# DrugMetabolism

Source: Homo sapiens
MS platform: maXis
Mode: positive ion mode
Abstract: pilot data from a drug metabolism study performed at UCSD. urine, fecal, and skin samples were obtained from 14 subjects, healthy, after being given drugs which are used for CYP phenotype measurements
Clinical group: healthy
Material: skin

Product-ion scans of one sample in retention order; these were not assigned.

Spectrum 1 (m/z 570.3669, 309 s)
570.366 (100)  568.382 (4)  568.308 (2)  567.963 (3)  567.890 (3)  567.691 (2)  567.472 (3)  567.424 (2)  567.305 (6)  559.869 (2)  550.525 (2)  549.381 (2)  549.344 (2)  380.264 (2)  375.202 (2)  365.134 (2)  337.129 (2)  337.101 (3)  313.251 (2)  308.219 (2)  225.109 (2)  210.111 (2)  197.227 (2)  188.102 (2)  177.110 (2)  166.089 (3)  146.100 (3)  133.081 (7)

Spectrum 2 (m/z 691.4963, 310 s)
691.498 (100)  689.928 (2)  689.793 (1)  689.708 (2)  689.434 (5)  688.465 (3)  688.084 (1)  687.468 (1)  677.537 (1)  524.302 (1)  515.387 (1)  510.410 (4)  365.130 (2)  337.110 (2)  337.082 (1)  332.923 (1)  283.936 (1)  213.190 (1)  193.115 (1)  189.095 (1)  177.110 (1)  161.136 (1)  155.096 (1)  144.080 (1)  133.083 (1)  124.081 (2)  102.060 (2)  89.057 (2)

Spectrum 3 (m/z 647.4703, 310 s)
647.470 (100)  645.902 (3)  645.414 (3)  644.448 (2)  644.396 (1)  644.163 (1)  561.307 (1)  488.497 (1)  407.206 (1)  405.172 (1)  394.072 (1)  386.039 (1)  380.910 (1)  380.296 (1)  358.766 (2)  338.104 (3)  337.104 (19)  333.329 (2)  314.272 (1)  303.673 (1)  292.234 (1)  227.152 (1)  188.097 (2)  183.105 (1)  147.116 (1)  146.086 (2)  133.082 (1)  89.049 (1)

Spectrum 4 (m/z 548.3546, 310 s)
548.353 (100)  546.408 (40)  545.402 (69)  543.388 (4)  512.016 (3)  427.281 (4)  338.103 (3)  337.103 (7)  320.178 (3)  305.190 (3)  237.055 (3)  233.076 (4)  195.068 (4)  157.090 (3)  123.088 (3)  89.054 (3)

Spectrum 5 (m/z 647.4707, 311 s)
647.469 (100)  645.893 (1)  645.857 (1)  645.768 (2)  645.733 (1)  645.443 (4)  645.343 (1)  644.518 (2)  644.397 (2)  643.906 (1)  621.668 (1)  456.811 (1)  436.526 (1)  401.977 (1)  371.716 (1)  366.988 (1)  338.107 (2)  337.104 (18)  291.228 (1)  286.186 (1)  281.242 (1)  247.828 (1)  243.148 (1)  204.152 (1)  177.112 (1)  161.132 (1)  153.123 (1)  80.050 (1)

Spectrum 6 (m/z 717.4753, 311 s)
717.473 (100)  715.854 (25)  715.718 (19)  715.580 (6)  715.494 (11)  715.429 (17)  715.286 (5)  715.152 (7)  714.989 (6)  714.427 (7)  573.663 (5)  463.247 (7)  462.742 (5)  458.849 (6)  338.105 (5)  279.818 (4)  221.138 (6)  210.116 (13)  188.101 (5)  177.111 (5)  166.088 (6)  162.045 (5)  133.081 (11)  124.076 (6)  117.087 (12)  111.112 (4)  102.064 (6)  89.056 (13)

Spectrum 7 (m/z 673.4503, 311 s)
673.449 (100)  671.843 (3)  671.722 (3)  671.426 (3)  670.367 (3)  365.137 (2)  337.107 (5)  265.143 (3)  254.148 (2)  235.794 (2)  232.127 (3)  221.133 (5)  210.116 (4)  199.125 (4)  190.118 (2)  188.099 (4)  177.110 (15)  168.105 (6)  166.085 (6)  155.097 (8)  146.094 (9)  144.074 (4)  133.082 (10)  131.067 (4)  124.078 (7)  102.063 (6)  89.054 (16)  80.047 (5)

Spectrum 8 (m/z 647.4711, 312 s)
647.472 (100)  645.898 (2)  645.448 (5)  645.399 (3)  645.265 (1)  644.527 (1)  644.439 (2)  636.617 (1)  582.845 (2)  557.383 (1)  546.375 (1)  460.305 (1)  338.112 (3)  337.105 (26)  281.244 (1)  265.806 (1)  221.137 (2)  190.121 (2)  146.078 (1)  133.084 (2)  124.079 (1)  89.055 (2)

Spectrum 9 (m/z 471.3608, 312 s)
471.366 (100)  469.330 (5)  469.269 (2)  455.364 (2)  454.337 (4)  453.333 (12)  425.348 (3)  421.260 (2)  409.316 (4)  387.269 (2)  385.219 (1)  371.202 (1)  364.310 (1)  327.142 (2)  323.148 (2)  285.180 (1)  263.225 (1)  250.042 (1)  247.245 (2)  217.193 (1)  217.155 (2)  203.147 (2)  177.164 (2)  170.111 (1)  161.121 (3)  154.095 (2)  109.098 (1)  89.054 (2)

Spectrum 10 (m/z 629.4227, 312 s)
629.425 (100)  627.439 (6)  627.378 (3)  627.259 (2)  626.471 (3)  626.389 (3)  626.261 (2)  613.420 (3)  610.456 (2)  608.436 (2)  467.310 (2)  438.347 (4)  415.248 (2)  411.364 (3)  395.364 (4)  393.343 (2)  337.105 (26)  261.141 (2)  195.145 (3)  186.128 (2)  184.115 (2)  175.131 (4)  166.148 (3)  155.096 (2)  137.103 (2)  133.082 (11)  108.084 (3)  89.055 (6)

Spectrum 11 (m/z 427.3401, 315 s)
427.339 (100)  411.358 (4)  409.344 (2)  394.381 (1)  381.314 (3)  375.368 (1)  361.304 (1)  348.328 (3)  347.315 (8)  340.275 (2)  285.273 (1)  270.870 (1)  269.193 (1)  241.252 (3)  223.157 (1)  203.066 (1)  189.112 (1)  163.148 (1)  155.082 (1)  152.099 (1)  151.094 (14)  149.126 (2)  133.085 (2)  111.122 (1)  91.070 (1)  89.054 (3)  85.092 (1)  83.081 (1)

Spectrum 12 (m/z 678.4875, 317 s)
678.480 (47)  676.419 (10)  365.136 (33)  337.104 (15)  336.258 (12)  279.819 (12)  265.167 (12)  254.141 (25)  243.153 (18)  232.127 (17)  221.139 (24)  210.115 (33)  207.787 (10)  199.125 (14)  190.117 (16)  188.101 (23)  177.110 (63)  168.105 (24)  166.088 (23)  155.098 (10)  146.093 (30)  144.075 (24)  133.083 (100)  124.078 (37)  102.064 (33)  89.055 (57)  87.039 (13)  80.049 (19)

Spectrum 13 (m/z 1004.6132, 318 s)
1004.608 (100)  1002.866 (6)  1002.759 (4)  1002.598 (4)  1002.368 (4)  1001.659 (3)  988.331 (3)  485.313 (3)  385.371 (3)  333.193 (3)  265.165 (5)  254.142 (4)  243.159 (3)  221.135 (5)  190.122 (5)  188.106 (5)  177.111 (18)  175.106 (4)  166.089 (5)  159.102 (4)  155.097 (4)  144.079 (7)  133.084 (18)  124.077 (7)  117.087 (3)  99.112 (3)  90.060 (4)  89.055 (6)

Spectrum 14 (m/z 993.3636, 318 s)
993.352 (100)  991.859 (11)  991.603 (3)  990.878 (3)  973.117 (3)  808.484 (3)  601.305 (3)  349.240 (4)  314.749 (4)  309.191 (3)  289.169 (3)  265.169 (3)  232.138 (3)  221.134 (5)  212.141 (3)  201.111 (4)  199.128 (3)  190.117 (3)  188.102 (3)  177.110 (7)  168.104 (4)  161.109 (3)  155.101 (3)  146.091 (3)  133.082 (16)  124.075 (4)  117.084 (5)  89.054 (18)

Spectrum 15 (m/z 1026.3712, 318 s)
1026.372 (100)  1024.640 (5)  1024.140 (8)  1023.649 (13)  1022.595 (9)  1013.333 (5)  1009.599 (6)  1004.111 (5)  993.595 (7)  982.599 (8)  982.328 (5)  982.092 (8)  601.320 (8)  519.554 (5)  471.211 (5)  353.212 (5)  336.260 (5)  297.157 (5)  221.132 (6)  199.124 (7)  188.113 (5)  177.113 (7)  168.104 (10)  166.094 (5)  146.093 (7)  133.082 (13)  117.087 (10)  89.055 (14)

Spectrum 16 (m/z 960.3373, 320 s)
960.331 (100)  958.836 (10)  958.137 (3)  957.845 (3)  957.571 (2)  949.623 (2)  949.083 (3)  944.085 (3)  602.317 (3)  601.316 (5)  397.237 (2)  393.265 (2)  385.378 (3)  309.186 (3)  265.160 (2)  254.150 (3)  243.149 (4)  221.135 (6)  210.114 (4)  188.101 (3)  177.110 (9)  175.095 (3)  168.106 (2)  146.092 (2)  144.074 (4)  133.084 (15)  89.055 (10)  87.037 (3)

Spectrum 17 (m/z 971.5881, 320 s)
971.592 (100)  969.850 (9)  969.563 (3)  968.613 (3)  955.332 (6)  955.111 (4)  950.068 (4)  949.542 (3)  927.814 (4)  927.567 (4)  650.394 (4)  601.309 (5)  421.237 (6)  358.267 (4)  314.244 (5)  265.166 (7)  243.152 (3)  232.126 (4)  221.137 (12)  212.130 (4)  210.117 (5)  177.108 (13)  168.106 (5)  144.072 (6)  133.083 (15)  117.084 (5)  89.055 (6)  87.038 (5)

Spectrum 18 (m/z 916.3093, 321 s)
916.304 (100)  914.574 (3)  914.329 (4)  914.073 (3)  913.825 (3)  913.591 (2)  905.302 (2)  900.054 (2)  602.310 (3)  601.311 (10)  341.343 (2)  309.185 (2)  265.161 (4)  254.143 (2)  243.148 (2)  232.130 (2)  221.137 (4)  199.124 (3)  188.103 (3)  177.111 (9)  168.106 (2)  157.085 (2)  146.093 (2)  133.082 (14)  124.077 (4)  117.088 (4)  89.054 (9)  87.040 (3)

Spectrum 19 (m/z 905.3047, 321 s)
905.298 (100)  903.597 (4)  903.072 (3)  902.823 (5)  413.327 (3)  377.210 (4)  358.276 (3)  341.344 (2)  287.154 (2)  279.818 (2)  243.150 (3)  234.148 (3)  232.131 (2)  221.141 (6)  212.128 (2)  210.117 (3)  199.125 (4)  190.121 (2)  188.102 (7)  177.111 (16)  175.096 (2)  166.090 (4)  146.090 (6)  144.077 (3)  133.083 (13)  117.090 (4)  89.054 (10)  87.039 (4)

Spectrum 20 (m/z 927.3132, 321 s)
927.313 (100)  925.597 (3)  925.072 (4)  924.600 (2)  916.321 (3)  894.795 (3)  884.032 (2)  883.786 (3)  883.033 (4)  816.432 (3)  377.221 (2)  358.270 (3)  289.168 (3)  276.158 (4)  254.142 (3)  235.789 (2)  232.126 (4)  221.138 (6)  190.124 (3)  188.100 (3)  177.110 (11)  168.107 (4)  166.088 (7)  165.082 (2)  133.083 (10)  131.068 (3)  124.077 (3)  89.056 (5)

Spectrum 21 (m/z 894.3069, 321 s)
892.580 (25)  892.061 (26)  891.817 (13)  891.607 (18)  891.557 (17)  877.557 (16)  385.368 (21)  380.280 (15)  375.199 (17)  336.257 (14)  309.195 (17)  265.161 (18)  265.144 (18)  243.150 (23)  221.136 (70)  190.119 (14)  188.102 (17)  177.110 (78)  175.095 (19)  166.087 (37)  161.114 (16)  155.098 (34)  144.075 (22)  134.088 (22)  133.083 (100)  117.087 (25)  89.054 (51)  87.037 (16)

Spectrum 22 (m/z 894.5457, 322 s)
894.542 (100)  892.803 (10)  892.554 (4)  892.313 (3)  892.068 (4)  891.813 (3)  891.581 (4)  878.050 (2)  877.492 (2)  358.269 (3)  276.151 (2)  265.163 (5)  243.154 (2)  221.138 (5)  199.125 (2)  188.100 (5)  177.108 (7)  175.095 (2)  166.089 (3)  161.116 (2)  146.090 (2)  144.071 (2)  133.082 (10)  124.077 (2)  117.087 (3)  113.056 (2)  89.054 (6)  87.038 (2)

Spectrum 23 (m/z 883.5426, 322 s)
883.536 (100)  881.898 (3)  881.797 (9)  881.057 (4)  880.804 (3)  880.570 (2)  866.780 (2)  385.372 (2)  341.342 (4)  336.256 (4)  309.194 (3)  265.171 (3)  254.146 (3)  243.152 (3)  232.131 (5)  221.138 (10)  210.113 (5)  199.125 (3)  190.118 (3)  188.104 (4)  177.112 (14)  175.104 (3)  168.104 (4)  146.094 (3)  133.081 (16)  124.080 (2)  89.054 (8)  87.038 (3)

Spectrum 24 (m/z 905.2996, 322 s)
905.298 (100)  903.638 (3)  903.555 (3)  903.320 (3)  903.090 (4)  902.583 (3)  895.055 (3)  894.272 (3)  883.027 (6)  882.377 (2)  877.493 (3)  872.541 (3)  861.522 (7)  861.273 (3)  463.251 (2)  375.211 (3)  314.248 (2)  221.139 (6)  210.116 (8)  188.103 (6)  177.110 (9)  166.089 (6)  146.092 (3)  144.075 (4)  133.083 (12)  89.056 (9)  87.038 (3)

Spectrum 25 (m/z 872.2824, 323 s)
872.279 (100)  870.553 (2)  870.309 (7)  870.053 (6)  869.815 (2)  869.541 (3)  868.610 (2)  861.285 (3)  276.152 (2)  265.166 (2)  254.146 (2)  243.152 (4)  221.133 (5)  188.099 (3)  177.111 (9)  168.106 (3)  166.088 (3)  161.111 (2)  155.098 (2)  146.092 (2)  133.084 (11)  117.087 (2)  113.056 (2)  90.060 (2)  89.054 (7)

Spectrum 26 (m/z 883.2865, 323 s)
883.286 (100)  881.571 (2)  881.051 (4)  879.366 (5)  872.779 (2)  872.285 (2)  850.016 (2)  839.997 (2)  377.211 (2)  341.340 (3)  331.186 (2)  309.170 (4)  289.156 (2)  276.158 (3)  235.792 (3)  221.134 (3)  210.115 (4)  190.117 (3)  177.107 (6)  175.095 (2)  166.088 (4)  146.093 (3)  144.073 (3)  133.083 (12)  117.086 (4)  89.055 (5)

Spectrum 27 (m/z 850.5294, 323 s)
848.783 (39)  848.574 (15)  848.528 (18)  848.036 (11)  847.789 (15)  847.531 (22)  402.295 (10)  385.367 (10)  336.254 (13)  309.183 (15)  279.824 (13)  265.165 (13)  232.127 (15)  221.140 (22)  210.115 (20)  188.102 (21)  177.110 (46)  168.102 (12)  166.088 (10)  146.092 (27)  144.073 (25)  133.083 (100)  131.068 (11)  124.077 (31)  117.088 (14)  102.063 (16)  89.055 (49)  87.041 (12)

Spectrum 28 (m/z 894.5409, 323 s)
894.544 (100)  892.795 (7)  892.571 (5)  892.526 (6)  891.574 (5)  890.554 (4)  861.759 (5)  861.521 (5)  861.033 (8)  851.033 (7)  850.779 (19)  850.533 (11)  850.272 (18)  380.283 (6)  276.156 (5)  265.166 (5)  254.142 (9)  243.151 (5)  234.146 (5)  232.131 (7)  221.140 (7)  210.115 (8)  188.102 (9)  177.111 (8)  166.090 (5)  133.084 (13)  117.087 (5)  89.055 (7)

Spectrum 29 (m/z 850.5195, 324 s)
850.519 (100)  848.774 (13)  848.540 (4)  848.502 (2)  848.026 (3)  847.784 (3)  847.565 (2)  846.482 (2)  839.275 (2)  358.271 (3)  353.214 (2)  336.260 (2)  254.144 (2)  243.155 (2)  232.128 (4)  221.134 (4)  210.112 (3)  199.129 (2)  188.100 (4)  177.111 (8)  166.089 (3)  155.097 (2)  146.089 (2)  144.076 (2)  133.084 (11)  124.078 (3)  117.086 (3)  89.055 (7)

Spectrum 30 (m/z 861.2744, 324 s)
861.273 (100)  859.533 (2)  858.786 (2)  858.547 (3)  856.271 (2)  850.248 (2)  850.005 (2)  817.496 (2)  465.276 (2)  377.214 (3)  375.201 (2)  336.252 (2)  298.165 (2)  276.160 (2)  265.138 (2)  232.131 (2)  221.136 (4)  188.099 (2)  177.110 (7)  175.101 (2)  166.087 (3)  146.091 (3)  144.072 (2)  133.083 (7)  131.068 (2)  124.076 (2)  89.056 (7)

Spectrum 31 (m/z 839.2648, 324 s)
839.259 (100)  837.544 (2)  837.351 (2)  837.018 (3)  836.528 (2)  836.348 (2)  835.346 (2)  380.284 (3)  353.220 (2)  336.252 (2)  333.193 (2)  298.170 (2)  276.154 (2)  265.159 (2)  254.145 (3)  221.139 (6)  212.131 (2)  210.116 (5)  188.102 (3)  177.110 (10)  175.096 (2)  166.088 (3)  146.092 (2)  133.082 (12)  124.076 (3)  117.087 (4)  102.062 (3)  89.055 (7)

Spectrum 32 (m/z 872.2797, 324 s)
872.274 (100)  870.775 (10)  870.693 (3)  870.599 (3)  870.245 (3)  870.147 (3)  870.092 (4)  869.588 (4)  869.543 (5)  868.611 (13)  861.525 (3)  839.768 (5)  839.518 (3)  839.269 (8)  828.751 (9)  828.508 (12)  828.253 (8)  828.005 (6)  560.294 (6)  559.289 (7)  254.141 (7)  232.126 (3)  210.113 (4)  201.109 (4)  177.113 (10)  144.074 (4)  133.082 (11)  89.054 (10)

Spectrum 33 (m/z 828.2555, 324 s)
828.252 (100)  826.526 (3)  826.256 (3)  826.020 (2)  825.775 (7)  825.511 (4)  824.581 (7)  823.011 (2)  822.506 (2)  358.272 (2)  333.189 (2)  314.245 (2)  276.156 (2)  265.164 (5)  243.153 (4)  232.128 (4)  221.135 (5)  210.115 (2)  199.126 (2)  188.104 (4)  177.112 (11)  175.095 (2)  168.105 (2)  133.081 (10)  117.087 (3)  102.064 (3)  89.055 (4)  87.038 (3)

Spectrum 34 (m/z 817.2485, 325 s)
817.244 (100)  815.519 (3)  815.395 (2)  815.264 (2)  815.000 (2)  813.562 (2)  811.735 (2)  666.984 (2)  363.924 (2)  309.192 (3)  265.164 (3)  254.140 (2)  243.149 (2)  221.137 (5)  210.116 (4)  199.124 (2)  188.104 (4)  177.110 (6)  166.088 (6)  146.091 (3)  144.074 (7)  133.085 (7)  102.063 (2)  89.054 (7)  87.040 (2)

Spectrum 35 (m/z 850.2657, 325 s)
850.268 (100)  848.544 (6)  847.555 (7)  846.803 (3)  829.010 (4)  819.855 (3)  817.763 (4)  806.995 (5)  806.735 (8)  806.487 (24)  791.462 (3)  758.439 (3)  567.386 (3)  559.281 (3)  383.190 (4)  377.214 (5)  232.127 (6)  221.140 (7)  210.120 (5)  177.112 (8)  168.104 (5)  166.090 (4)  155.102 (3)  146.092 (3)  144.074 (4)  133.080 (9)  124.086 (3)  89.056 (6)

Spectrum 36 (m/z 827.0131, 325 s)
827.009 (64)  824.576 (75)  823.577 (100)  816.999 (14)  814.718 (12)  435.755 (10)  419.232 (11)  276.159 (15)  254.142 (13)  243.151 (11)  221.127 (13)  210.117 (19)  188.101 (14)  177.112 (55)  175.094 (13)  166.088 (23)  146.091 (11)  144.073 (16)  134.087 (15)  133.083 (44)  117.087 (18)  89.053 (25)

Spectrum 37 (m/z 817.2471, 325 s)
817.246 (100)  815.574 (2)  815.525 (2)  815.009 (2)  814.770 (3)  814.525 (2)  813.562 (2)  795.228 (2)  716.413 (2)  421.243 (2)  377.211 (3)  355.203 (2)  279.821 (2)  265.165 (2)  254.143 (2)  235.791 (2)  221.140 (3)  210.115 (5)  193.112 (2)  177.110 (9)  166.089 (3)  146.091 (4)  144.073 (5)  133.083 (5)  124.074 (3)  117.087 (2)  89.055 (7)  87.039 (2)

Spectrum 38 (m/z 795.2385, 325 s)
795.233 (100)  793.556 (3)  793.476 (4)  793.006 (3)  792.509 (3)  421.252 (2)  363.915 (2)  337.102 (2)  336.680 (2)  336.259 (3)  309.183 (2)  276.156 (2)  265.166 (4)  254.142 (4)  221.137 (3)  212.131 (2)  210.116 (4)  190.117 (3)  188.100 (3)  177.110 (10)  166.089 (5)  155.099 (2)  144.071 (3)  133.082 (8)  131.068 (3)  124.078 (5)  117.088 (2)  89.055 (13)

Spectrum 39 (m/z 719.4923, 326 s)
719.489 (100)  717.967 (6)  717.628 (2)  717.462 (20)  717.220 (2)  716.959 (31)  716.460 (39)  716.398 (3)  707.841 (2)  702.816 (2)  650.563 (2)  640.785 (2)  635.384 (2)  575.361 (3)  417.233 (2)  363.916 (2)  355.072 (2)  349.237 (2)  314.934 (2)  313.195 (2)  276.151 (3)  267.842 (2)  183.110 (2)  175.126 (2)  147.114 (2)  132.098 (2)  89.055 (2)

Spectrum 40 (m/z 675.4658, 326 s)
675.465 (100)  673.505 (2)  673.437 (3)  672.934 (4)  672.542 (1)  672.483 (3)  672.434 (7)  665.758 (1)  640.579 (1)  631.024 (1)  483.292 (1)  378.919 (1)  366.140 (4)  365.137 (9)  359.183 (1)  338.106 (1)  337.105 (5)  327.383 (1)  254.146 (2)  221.136 (2)  210.116 (1)  177.110 (2)  163.076 (1)  147.101 (1)  141.161 (1)  133.088 (1)  103.071 (1)  89.055 (1)

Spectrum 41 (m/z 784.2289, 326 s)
784.226 (100)  782.559 (3)  782.504 (2)  781.584 (2)  781.547 (3)  781.501 (2)  780.758 (3)  780.546 (5)  780.426 (3)  778.731 (2)  773.723 (2)  421.773 (3)  358.259 (3)  314.238 (2)  309.182 (3)  235.793 (3)  210.112 (3)  188.104 (5)  177.112 (7)  168.101 (2)  166.088 (7)  144.074 (3)  133.082 (9)  124.078 (3)  102.063 (2)  89.058 (3)

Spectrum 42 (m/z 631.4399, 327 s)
631.440 (100)  629.452 (2)  629.401 (2)  628.413 (1)  627.987 (1)  626.357 (1)  621.394 (1)  617.850 (1)  551.327 (1)  377.219 (1)  375.198 (1)  342.035 (1)  276.159 (2)  265.168 (1)  263.145 (1)  254.143 (1)  235.794 (1)  188.100 (1)  177.111 (3)  168.101 (2)  146.089 (1)  133.082 (3)  117.088 (1)  89.056 (1)  83.080 (1)  81.051 (1)

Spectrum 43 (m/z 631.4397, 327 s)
631.440 (100)  629.449 (4)  629.406 (4)  628.903 (2)  628.468 (2)  628.412 (4)  531.116 (1)  437.276 (1)  421.243 (1)  355.069 (2)  336.759 (1)  335.208 (1)  325.272 (2)  254.147 (1)  232.131 (1)  221.137 (2)  219.172 (1)  199.127 (2)  190.120 (2)  188.100 (2)  166.089 (2)  146.091 (2)  133.084 (3)  124.078 (2)  102.062 (3)  89.058 (2)  85.094 (2)  80.048 (3)

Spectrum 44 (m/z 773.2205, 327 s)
773.221 (100)  771.512 (6)  771.451 (6)  771.241 (3)  771.021 (3)  770.742 (3)  770.491 (3)  769.760 (4)  769.650 (2)  769.474 (2)  767.724 (2)  762.958 (3)  762.471 (2)  762.221 (3)  740.203 (3)  377.218 (3)  358.268 (3)  336.257 (2)  333.192 (3)  309.172 (3)  276.155 (3)  199.125 (2)  188.103 (3)  177.110 (7)  168.105 (3)  166.089 (3)  144.074 (7)  133.082 (11)

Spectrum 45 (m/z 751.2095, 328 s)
751.207 (100)  749.452 (5)  748.948 (3)  748.840 (2)  748.531 (7)  747.511 (6)  745.455 (3)  740.200 (2)  699.450 (3)  525.298 (2)  333.192 (3)  314.957 (2)  305.162 (3)  254.141 (3)  232.130 (3)  188.105 (6)  187.095 (3)  178.114 (3)  177.109 (11)  175.117 (3)  166.092 (3)  155.102 (4)  146.090 (3)  133.081 (5)  102.064 (3)  89.055 (8)

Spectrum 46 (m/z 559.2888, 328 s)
559.289 (100)  557.384 (7)  557.346 (6)  557.283 (3)  556.387 (4)  541.210 (4)  539.387 (4)  480.409 (9)  480.374 (5)  479.396 (36)  439.350 (5)  337.238 (4)  301.215 (5)  298.135 (4)  283.172 (10)  261.177 (4)  250.147 (3)  238.113 (4)  227.165 (3)  221.137 (4)  209.147 (4)  208.132 (4)  207.132 (20)  206.133 (4)  197.224 (4)  177.111 (10)  165.094 (4)  133.085 (12)

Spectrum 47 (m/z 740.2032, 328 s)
740.202 (100)  738.605 (4)  738.475 (6)  737.957 (4)  737.633 (5)  737.477 (5)  737.372 (3)  734.453 (5)  717.934 (4)  337.095 (4)  309.286 (8)  221.138 (3)  210.115 (3)  177.112 (6)  166.087 (4)  146.090 (3)  133.083 (15)  124.080 (4)  117.089 (4)  89.056 (4)

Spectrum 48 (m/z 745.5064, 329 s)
745.507 (100)  743.957 (1)  743.917 (1)  743.455 (3)  742.551 (1)  742.483 (2)  741.705 (1)  741.585 (1)  741.472 (1)  737.405 (1)  729.449 (3)  728.954 (3)  575.384 (1)  377.722 (1)  375.212 (1)  365.126 (1)  363.914 (1)  331.193 (1)  310.284 (1)  265.165 (2)  254.137 (1)  243.151 (2)  232.127 (1)  221.139 (1)  177.114 (2)  133.084 (2)  124.075 (1)  89.056 (2)

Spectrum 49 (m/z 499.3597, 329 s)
499.359 (100)  497.826 (1)  497.371 (2)  497.335 (3)  496.368 (1)  496.336 (1)  484.490 (1)  479.371 (2)  464.397 (1)  463.319 (1)  425.219 (1)  417.320 (1)  359.162 (1)  341.877 (1)  339.071 (1)  330.992 (1)  326.254 (1)  278.210 (1)  265.122 (1)  243.155 (1)  233.187 (1)  223.116 (1)  187.095 (1)  165.084 (1)  155.186 (1)  133.077 (1)  129.004 (1)  104.067 (1)

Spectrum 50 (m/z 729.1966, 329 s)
729.198 (100)  727.549 (3)  727.491 (6)  727.433 (9)  727.062 (5)  726.980 (3)  726.564 (5)  725.835 (10)  725.640 (3)  725.552 (5)  723.448 (4)  717.948 (3)  715.336 (3)  689.934 (3)  687.743 (3)  417.905 (3)  377.218 (4)  337.101 (4)  254.138 (3)  234.149 (5)  232.129 (4)  221.133 (6)  188.103 (6)  166.089 (8)  165.085 (3)  133.082 (15)  89.054 (5)  87.040 (8)

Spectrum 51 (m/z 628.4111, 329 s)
628.409 (100)  626.839 (5)  626.432 (7)  626.338 (7)  625.935 (5)  547.398 (4)  546.400 (15)  545.404 (63)  221.121 (4)  199.138 (3)  177.110 (5)  117.090 (5)  89.052 (3)
